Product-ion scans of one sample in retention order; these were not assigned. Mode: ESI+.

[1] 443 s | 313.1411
65.0422:7
91.0549:100
149.0223:99
205.0818:12
205.0937:12
296.2101:4

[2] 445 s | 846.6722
184.0730:16
788.6183:100

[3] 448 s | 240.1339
84.0853:2
85.0408:30
115.0119:3
127.0869:67
149.0230:5
156.0768:5
177.0572:5
181.1288:6
198.1024:2
198.1333:3
240.1348:100

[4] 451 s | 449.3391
59.0628:31
162.9448:10
222.0136:19
389.7805:7
410.3069:11
419.3152:92
419.3370:8
419.8069:5
449.3426:100

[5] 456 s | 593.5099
245.2165:9
262.2498:5
263.2398:10
311.2498:5
311.2589:8
313.2509:4
313.2755:55
337.2718:31
339.2893:19
575.4954:93
575.5577:15
575.5793:9
593.5142:100

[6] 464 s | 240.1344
85.0420:42
127.0873:71
149.0219:5
156.0790:3
177.0568:3
198.0889:9
198.1240:4
240.1350:100

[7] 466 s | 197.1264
85.0396:4
95.0862:5
113.0368:79
114.9529:9
141.0891:14
155.0820:44
155.1136:13
155.9767:5
156.0035:3
197.1286:100

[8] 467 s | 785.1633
124.9999:6
184.0733:100
185.0749:5
264.2681:3
604.5835:6
604.6174:3
605.6061:5
725.5123:4
726.5011:5
766.6548:7
766.6846:5
767.6732:16

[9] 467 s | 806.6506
124.9996:5
184.0728:51
361.2776:24
387.2813:6
389.3117:7
392.2963:6
415.3214:12
446.3327:14
504.8440:11
586.5879:36
604.6042:31
623.4897:7
623.5108:7
665.5890:100
747.4764:16
747.5068:9
748.6223:22
766.5559:9
777.1064:27
777.1462:6
803.9884:5
804.0795:8

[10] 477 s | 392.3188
71.0872:3
149.0237:100
150.0269:56
167.0333:12
168.0377:7
279.1606:3
280.1646:7

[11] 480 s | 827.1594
184.0734:100
630.6173:3
766.5497:3
797.6349:7
824.5261:4
827.1598:99

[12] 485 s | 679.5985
59.0626:23
149.1383:1
643.5408:2
661.6606:4
679.5931:100

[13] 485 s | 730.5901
184.0744:6
184.0889:5
339.2995:4
342.3143:1
411.3159:7
420.3236:5
542.3264:2
730.5864:100

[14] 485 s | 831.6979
184.0732:15
648.5292:1
651.6459:5
668.6542:1
669.6586:11
772.5001:1
801.6953:1
802.1218:1
823.6711:2
824.6810:1
831.6977:100

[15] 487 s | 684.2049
147.0650:1
207.0338:2
221.0830:3
266.9993:2
281.0522:3
295.1004:1
324.9836:1
341.0180:15
355.0714:8
400.9832:2
429.0892:24
474.9975:1
489.0546:1
684.2015:100

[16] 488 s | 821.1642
378.3680:1
600.6118:3
618.6227:4
619.6167:2
638.5838:3
762.5777:2
762.6453:1
780.5418:1
791.6273:4
818.5514:2
819.0645:1
819.6484:1
821.1583:100

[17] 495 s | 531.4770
107.0501:9
121.0625:3
149.0547:18
167.0711:11
221.1191:5
261.1810:7
419.3590:27
448.2534:2
475.4080:60
496.4442:2
531.4723:100

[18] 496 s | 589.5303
59.0635:8
161.1319:2
369.3604:12
369.3780:5
370.3475:15
571.5423:25
589.5217:100

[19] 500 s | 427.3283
101.0667:1
121.1000:2
139.1072:1
162.9454:11
165.0832:1
184.0708:2
185.1164:4
203.1255:1
222.0119:3
222.0218:3
264.2689:9
315.2557:1
368.4094:1
397.8291:1
406.3324:1
410.2838:3
410.3996:3
418.3219:21
418.3433:5
418.3636:1
418.8129:2
427.3272:100

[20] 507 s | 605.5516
236.2381:7
237.2416:4
252.2675:7
253.2728:8
264.2694:100
265.2721:91
267.2756:3
282.2794:13
283.2822:12
341.3651:4
575.5989:9
587.5965:36
603.6229:4

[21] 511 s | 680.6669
245.2296:3
263.2379:6
381.2958:6
383.3145:71
407.3159:96
409.3296:14
435.3495:6
495.2656:3
547.4806:4
575.5016:100
607.3878:7
663.4521:21
663.5648:5
680.6641:24

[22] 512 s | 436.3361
71.0854:5
84.0845:7
102.1303:3
113.1325:5
127.1081:11
127.1648:6
149.0220:100
167.0340:26
208.0747:4
252.1660:13
279.1407:5
279.1657:14
289.9866:6
310.1907:5
335.1892:7
351.2432:4
353.2073:30
391.2852:74
419.3201:33
419.3314:13
419.3587:17

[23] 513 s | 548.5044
107.0503:14
149.0599:37
163.1062:5
167.0697:24
205.1220:5
359.3227:4
419.3494:95
475.4147:100
531.4509:4
531.4742:8
531.4976:7
548.5037:95

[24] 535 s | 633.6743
252.2683:9
253.2717:7
264.2686:100
265.2719:80
282.2788:15
283.2823:11
369.3939:4
603.6253:10
615.6255:45

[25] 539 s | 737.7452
88.1110:13
178.9964:9
179.9986:14
431.2740:6
432.2895:22
437.3543:6
439.3827:5
547.4507:6
579.5328:27
604.5211:6
632.6235:7
632.6447:6
636.6577:7
646.6449:8
650.6458:9
684.5700:5
702.5492:10
702.5881:62
720.5192:38
720.6212:6
720.6423:6
737.7504:100

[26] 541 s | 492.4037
102.1278:100
149.0245:4
251.0475:7
307.1071:12
363.1744:29
391.2899:8
409.1951:3
419.2327:19
475.2975:28
475.4115:5
492.4022:57

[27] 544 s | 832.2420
147.0632:1
184.0730:2
221.0845:4
281.0528:8
341.0163:4
355.0703:22
415.0388:2
429.0896:3
429.1041:1
489.0493:1
503.1118:3
600.5178:1
754.6010:1
772.6245:2
773.5203:3
815.2502:3
829.6128:1
829.7040:1
832.2457:100

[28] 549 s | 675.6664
360.3531:20
640.6298:100
675.6656:13

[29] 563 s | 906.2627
147.0659:1
207.0323:1
221.0839:3
266.9996:1
281.0518:4
295.1029:1
341.0185:5
355.0705:11
369.1239:1
400.9842:1
415.0386:1
429.0886:16
503.1108:2
651.1397:1
889.2285:1
906.2623:100

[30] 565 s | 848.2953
207.0325:3
208.0302:2
209.0312:2
221.0865:10
222.0829:3
223.0840:4
281.0519:4
283.0527:1
295.0977:3
295.1114:5
296.1021:1
296.1114:2
297.1043:2
369.1240:8
371.1097:2
371.1265:6
371.1619:1
609.2576:1
788.4335:3
831.2510:3
831.2933:3
848.2902:100

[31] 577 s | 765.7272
465.3940:19
466.3958:35
467.4103:50
468.4136:79
491.4092:52
492.4129:100
493.4263:12
494.4291:19
496.4427:7
519.4413:9
520.4442:20
522.4617:9
547.4664:7
548.4747:19
549.4883:8
550.4893:27
575.5023:23
576.5074:82
577.5170:7
578.5204:25
604.5359:10
748.6574:6

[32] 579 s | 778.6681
221.0481:15
461.2988:7
473.3312:26
479.4088:18
481.4237:49
493.4246:10
505.4221:22
507.4380:31
519.4407:33
521.4540:6
522.5293:12
533.4528:11
535.4673:11
547.4639:6
547.4843:9
561.4890:29
563.5030:7
575.5106:31
725.6118:5
743.6180:100
761.6236:9
761.6556:9

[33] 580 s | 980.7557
291.2328:6
655.4844:10
898.7092:3
963.7296:100
980.7602:27

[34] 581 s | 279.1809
98.9759:72
121.0284:4
149.0233:100
158.9960:31
159.0332:57
173.0468:4
201.0443:31
205.0851:7
219.0216:3
219.0562:13
219.0893:11

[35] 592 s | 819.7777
519.4403:22
520.4446:39
521.4575:42
522.4603:74
524.4761:3
545.4557:11
546.4604:22
547.4730:50
548.4762:100
550.4962:3
573.4872:25
574.4924:58
575.5040:13
576.5073:32
601.5201:11
602.5231:31
784.6884:4
802.7019:22

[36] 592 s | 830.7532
261.2249:8
311.2588:10
509.4591:9
531.4387:20
533.4581:48
535.4703:100
545.4560:25
547.4742:9
549.4892:14
557.4559:26
559.4692:70
561.4923:18
571.4716:54
573.4860:79
575.5034:14
585.4915:21
587.4986:7
599.5064:14
601.5240:22
795.6811:8
812.7687:8
813.6968:47

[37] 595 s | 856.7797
261.2195:6
263.2378:3
337.2729:8
535.4735:14
547.4753:5
557.4599:11
559.4737:88
561.4895:100
563.5017:7
571.4739:16
573.4897:14
575.5062:15
583.4684:10
585.4884:19
587.5074:7
597.4888:81
599.5036:59
601.5170:6
617.5168:5
821.7048:8
839.7136:73
854.0146:5

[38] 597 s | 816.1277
184.0720:100
481.4034:56
509.4583:26
521.4411:20
549.4728:13
549.4993:13
577.5129:58
591.5353:28

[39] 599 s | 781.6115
197.0799:14
481.4248:14
482.4295:29
493.4290:6
495.4351:9
496.4480:12
507.4355:20
508.4446:33
509.4651:10
510.4568:16
521.4511:13
522.4630:28
524.4690:16
535.4713:11
536.4733:20
538.4921:11
550.4969:7
563.5054:7
564.5137:24
578.5145:11
763.7623:6
781.6159:100

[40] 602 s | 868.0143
88.1134:69
89.1177:24
116.1453:10
523.4621:15
550.4822:30
563.8161:61
564.7968:100
565.8071:38
578.5295:74
579.5184:23
580.5144:70
580.5569:16
601.5235:24
611.8713:40
853.7196:9
853.7452:47
853.7906:28

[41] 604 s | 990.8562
88.1128:23
214.1515:2
623.5174:4
625.5385:4
973.6520:3
973.6958:1
990.8546:100

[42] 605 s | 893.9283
88.1141:48
89.1173:16
525.4826:27
547.4747:50
547.4931:29
549.4901:100
573.4885:66
575.5082:82
576.5195:15
577.5045:13
578.5214:23
601.5194:52
601.5453:13
604.5440:20
605.5427:17
605.5865:20
606.5569:34
825.6987:43
827.7165:12
828.6705:41
858.7173:11
876.7464:27

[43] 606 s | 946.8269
311.2382:4
337.2757:3
339.2903:5
599.5048:21
601.5201:100
623.5075:6
625.5193:38
627.5357:5
647.5056:28
649.5196:27
673.5201:5
929.7618:33
943.7649:3

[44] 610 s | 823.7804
521.4503:4
522.4659:8
523.4738:28
524.4744:52
525.4781:29
526.4836:22
548.4739:18
549.4846:70
550.4902:100
551.4994:25
552.4966:35
576.5088:12
577.5117:38
578.5173:64
579.5337:5
580.5307:6
806.7292:4

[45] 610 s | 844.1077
573.4752:44
575.5202:11
577.4943:22
577.5316:44
578.5132:100

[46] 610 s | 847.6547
237.2210:3
263.2367:8
264.2402:4
313.2741:5
547.4722:43
548.4751:61
549.4865:76
550.4897:100
551.5010:6
552.5095:10
573.4869:68
574.4903:98
575.5015:65
576.5049:90
577.5186:5
578.5216:11
601.5186:33
602.5222:64
604.5367:5
812.7219:11
830.7314:51
845.0541:8

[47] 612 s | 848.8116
547.4689:6
548.4766:16
549.4871:61
550.4923:39
551.4978:51
552.5071:17
553.5121:18
573.4886:16
574.4929:55
575.4987:100
576.5078:33
577.5140:61
578.5212:5
579.5294:7
602.5226:11
603.5300:23
813.7248:8
831.7374:26
846.0582:4

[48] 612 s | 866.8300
88.1155:1
236.2441:1
262.2502:2
264.2697:10
340.3575:1
364.3699:1
549.4824:1
550.4983:1
551.5120:3
573.4702:1
574.4816:1
575.5046:3
577.5284:1
579.5477:1
584.5642:1
584.5908:1
586.5915:11
593.5197:1
603.5361:1
612.5973:3
863.9618:1
866.8337:100

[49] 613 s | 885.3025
563.5044:57
564.5088:56
576.5079:9
580.8280:43
581.8362:28
585.4870:11
586.4893:10
587.5082:10
588.5118:13
589.5222:9
590.5294:15
599.4990:15
611.5129:11
612.5068:19
612.8932:24
625.5100:11
626.5190:14
866.8156:11
867.8359:38
868.7497:46
877.7271:26
885.2945:100

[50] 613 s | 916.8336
88.1135:12
603.5327:3
605.5519:32
615.4941:1
899.7731:5
916.8272:100

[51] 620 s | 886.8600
563.5025:13
573.4902:4
575.5027:8
577.5187:4
587.5038:57
589.5197:100
591.5364:18
599.5040:53
601.5194:46
603.5350:6
613.5195:15
615.5351:4
627.5307:7
851.7471:6
868.8519:5
869.7614:43

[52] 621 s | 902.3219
577.5141:4
578.5228:7
579.5252:12
580.5298:8
597.8616:4
600.5071:4
601.5200:42
602.5231:100
603.5286:81
604.5405:58
605.5411:36
628.5397:8
629.5426:5
884.7735:10
885.7851:22

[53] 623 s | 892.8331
88.1138:11
313.2696:1
551.5089:3
575.3832:1
577.5229:12
578.5141:1
579.5313:1
579.5517:1
591.5258:3
592.5473:7
594.5746:2
605.5329:3
827.6577:2
853.7017:7
853.7416:4
857.6917:1
857.7172:4
857.7549:2
875.7521:2
892.8234:100

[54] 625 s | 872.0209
262.2498:10
263.2578:12
264.2752:12
265.2732:11
573.4797:6
573.5020:22
575.5120:44
577.5047:18
577.5708:4
591.4958:30
599.5002:8
599.5272:7
601.5032:100
615.4956:11
616.6309:15
837.7449:9
854.8422:9

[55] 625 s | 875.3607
263.2379:7
265.2536:4
313.2754:4
339.2905:4
573.4896:4
574.4937:4
575.5046:96
576.5082:81
577.5194:89
578.5230:78
601.5202:100
602.5240:89
603.5372:13
604.5381:18
840.7569:7
857.7619:7
858.7654:39
872.9983:7

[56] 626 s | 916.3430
610.8763:6
611.8812:60
612.8879:54
613.8932:22
614.8929:3
916.3426:100

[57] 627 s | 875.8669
263.2371:5
313.2739:5
314.2764:3
339.2893:4
551.5031:7
552.5081:12
573.4894:7
574.4916:14
575.5038:60
576.5065:89
577.5183:61
578.5215:87
579.5340:6
580.5369:12
601.5192:62
602.5224:100
603.5363:10
604.5381:21
840.7521:9
858.7632:36
872.9952:6

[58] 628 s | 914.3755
591.5274:6
592.5404:7
593.5394:6
601.5167:6
608.8589:7
609.8671:79
610.8724:100
611.8776:73
612.8862:35
613.5101:3
613.8909:19
615.5321:7
617.5598:4
626.5117:4
627.5226:3
895.8520:3
896.8616:7
897.7964:7
905.7618:10

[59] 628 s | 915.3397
609.8647:3
610.8732:32
611.8789:35
612.8854:22
613.8909:7
614.9016:1
915.3348:100

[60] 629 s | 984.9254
102.1277:100
883.7928:7

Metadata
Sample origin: Homo sapiens
Run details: material: plasma
Data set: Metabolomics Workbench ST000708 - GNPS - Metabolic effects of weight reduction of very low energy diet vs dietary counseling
